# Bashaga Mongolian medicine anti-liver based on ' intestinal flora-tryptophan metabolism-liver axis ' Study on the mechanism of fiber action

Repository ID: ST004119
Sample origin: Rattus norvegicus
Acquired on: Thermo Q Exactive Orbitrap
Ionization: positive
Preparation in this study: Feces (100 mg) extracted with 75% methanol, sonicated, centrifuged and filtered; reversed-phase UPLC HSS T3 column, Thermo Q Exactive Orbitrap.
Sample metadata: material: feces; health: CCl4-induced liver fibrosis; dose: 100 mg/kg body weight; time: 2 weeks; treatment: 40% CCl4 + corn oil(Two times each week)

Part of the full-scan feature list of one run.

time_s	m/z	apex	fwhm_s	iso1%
409	489.357	3.2e5	19	-
409	213.164	3.0e5	15	-
409	700.410	2.8e5	28	-
409	261.185	2.6e5	19	-
409	312.200	2.5e5	13	-
409	513.319	2.4e5	11	-
409	561.340	2.3e5	22	-
409	535.325	1.9e5	15	-
409	518.353	1.8e5	22	-
409	139.075	1.8e5	24	-
409	203.143	1.8e5	15	-
409	491.298	1.8e5	13	-
409	326.196	1.7e5	48	-
409	563.355	1.7e5	19	-
411	310.310	2.3e6	9	-
411	377.320	1.8e6	11	27
411	187.148	1.7e6	11	18
411	189.164	1.6e6	17	-
411	251.164	1.6e6	11	-
411	135.080	1.5e6	11	-
411	665.459	1.4e6	11	45
411	145.101	9.6e5	11	-
411	231.138	7.7e5	9	-
411	408.311	7.3e5	6	-
411	265.180	6.5e5	11	-
411	513.355	6.5e5	32	-
411	307.248	6.4e5	9	-
411	449.287	5.8e5	9	-
411	235.133	5.7e5	15	-
411	412.327	5.4e5	9	-
411	409.310	5.3e5	13	-
411	221.153	5.2e5	15	-
411	494.324	4.6e5	9	35
411	471.310	4.5e5	15	32
411	185.132	4.0e5	13	-
411	359.258	3.9e5	11	-
411	346.310	3.5e5	9	-
411	663.443	3.5e5	13	-
411	259.169	3.4e5	9	-
411	205.122	3.3e5	11	-
411	245.153	3.0e5	11	-
411	409.295	2.9e5	24	-
411	493.313	2.9e5	13	-
411	273.185	2.7e5	15	-
411	517.313	2.2e5	19	-
411	597.319	2.0e5	11	-
411	157.101	1.9e5	28	-
411	433.294	1.8e5	24	-
411	661.430	1.8e5	13	-
411	400.378	1.8e5	13	-
411	236.172	1.8e5	22	-
411	453.299	1.7e5	11	-
411	327.253	1.7e5	17	-
413	473.326	2.1e6	11	28
413	437.193	2.0e6	11	28
413	586.335	8.7e5	9	-
413	105.034	8.5e5	9	-
413	401.341	7.6e5	17	23
413	495.308	7.5e5	11	-
413	463.342	4.6e5	11	-
413	529.350	3.5e5	28	-
413	343.263	3.3e5	13	-
413	473.288	2.9e5	19	-
413	181.065	2.3e5	11	-
413	367.246	1.7e5	28	-
413	415.284	1.6e5	11	-
415	326.378	2.0e6	9	25
415	109.023	1.7e6	9	-
415	141.959	1.5e6	9	-
415	249.185	1.1e6	11	17
415	471.346	1.0e6	17	-
415	181.014	9.4e5	93	-
415	311.698	9.4e5	15	-
415	152.995	9.1e5	9	-
415	196.017	8.7e5	9	-
415	111.522	8.3e5	54	-
415	138.995	6.2e5	11	-
415	172.956	6.1e5	13	-
415	223.988	5.7e5	45	-
415	516.441	5.4e5	9	-
415	299.171	5.0e5	11	-
415	468.259	4.5e5	11	-
415	595.348	4.5e5	9	-
415	158.986	4.4e5	173	-
415	353.247	4.4e5	13	-
415	132.531	4.2e5	45	-
415	320.685	4.0e5	11	-
415	123.041	3.9e5	87	-
415	153.993	3.7e5	82	-
415	278.196	3.4e5	82	-
415	186.981	3.2e5	26	-
415	118.123	3.1e5	80	-
415	469.293	3.1e5	24	-
415	153.011	2.8e5	87	-
415	423.361	2.8e5	24	-
415	631.358	2.5e5	43	-
415	454.339	2.1e5	13	-
415	329.247	2.1e5	13	-
415	467.314	2.0e5	17	-
415	140.996	1.9e5	35	-
415	367.335	1.8e5	17	-
415	151.035	1.7e5	48	-
415	140.951	1.6e5	43	-
418	122.547	6.6e5	84	-
418	241.086	5.6e5	7	-
418	195.994	1.9e5	74	-
418	451.341	1.6e5	9	-
420	230.063	8.4e5	6	-
420	400.342	5.0e5	9	-
420	227.200	2.8e5	9	-
420	337.274	2.3e5	17	-
422	300.289	1.2e6	11	18
422	300.326	9.9e5	13	20
422	387.325	7.0e5	9	-
422	369.315	4.2e5	9	-
422	209.190	3.9e5	9	-
422	414.373	2.9e5	9	-
422	244.227	2.7e5	58	-
422	140.991	2.4e5	76	-
422	464.320	2.2e5	9	-
422	260.129	2.1e5	22	-
422	387.272	2.1e5	13	-
422	124.087	1.8e5	80	-
422	108.518	1.6e5	50	-
424	233.190	2.4e6	9	-
424	391.335	2.1e6	9	26
424	193.159	1.7e6	9	-
424	205.159	9.3e5	11	-
424	191.179	9.2e5	11	-
424	251.128	8.6e5	11	-
424	317.284	8.0e5	9	-
424	261.221	6.9e5	11	-
424	301.252	6.9e5	9	-
424	299.273	6.2e5	9	-
424	277.180	5.7e5	15	-
424	325.237	5.1e5	9	-
424	245.190	5.0e5	9	-
424	247.206	4.9e5	13	-
424	283.242	4.0e5	11	-
424	109.101	3.8e5	30	-
424	231.211	3.7e5	21	-
424	221.190	3.6e5	13	-
424	327.268	3.5e5	11	-
424	191.143	3.4e5	9	-
424	616.345	3.3e5	9	-
424	259.205	3.3e5	17	-
424	184.003	3.1e5	80	-
424	205.195	2.9e5	15	-
424	217.159	2.7e5	41	-
424	287.237	2.7e5	9	-
424	179.143	2.6e5	11	-
424	309.242	2.5e5	11	-
424	125.096	2.3e5	32	-
424	458.371	2.3e5	15	-
424	379.336	2.1e5	22	-
426	520.340	2.4e6	9	-
426	330.336	1.1e6	9	-
426	316.321	7.7e5	9	-
426	339.251	7.2e5	9	-
426	551.359	7.0e5	9	-
426	427.208	6.6e5	9	-
426	337.237	5.3e5	9	-
426	515.297	3.9e5	21	34
426	281.247	3.9e5	13	-
426	573.341	3.6e5	7	-
426	381.349	3.4e5	9	-
426	263.237	3.4e5	11	-
426	143.981	3.0e5	58	-
426	201.976	2.8e5	48	-
426	421.309	2.7e5	28	-
426	207.017	2.3e5	50	-
426	440.324	1.8e5	24	-
426	180.102	1.6e5	13	-
428	431.315	1.3e6	11	28
428	455.315	9.2e5	11	39
428	200.228	4.7e5	28	-
428	427.284	4.1e5	7	-
428	389.268	3.2e5	11	-
428	112.520	2.2e5	15	-
431	586.379	2.4e6	15	29
431	411.358	1.6e6	10	-
431	451.320	9.9e5	13	-
431	298.310	9.2e5	10	-
431	412.233	1.8e5	22	-
433	582.342	2.1e6	13	36
433	469.331	1.0e6	8	27
433	397.346	9.6e5	19	-
433	631.141	8.3e5	6	-
433	377.321	6.5e5	8	-
435	395.331	2.3e6	17	30
435	415.319	1.9e6	10	23
435	192.065	1.7e6	13	-
435	488.245	1.5e6	17	-
435	620.298	1.5e6	10	-
435	170.096	1.2e6	8	-
435	273.185	9.7e5	12	-
435	358.331	9.5e5	8	-
435	468.368	8.4e5	6	-
435	483.308	8.3e5	21	34
435	432.786	8.0e5	10	-
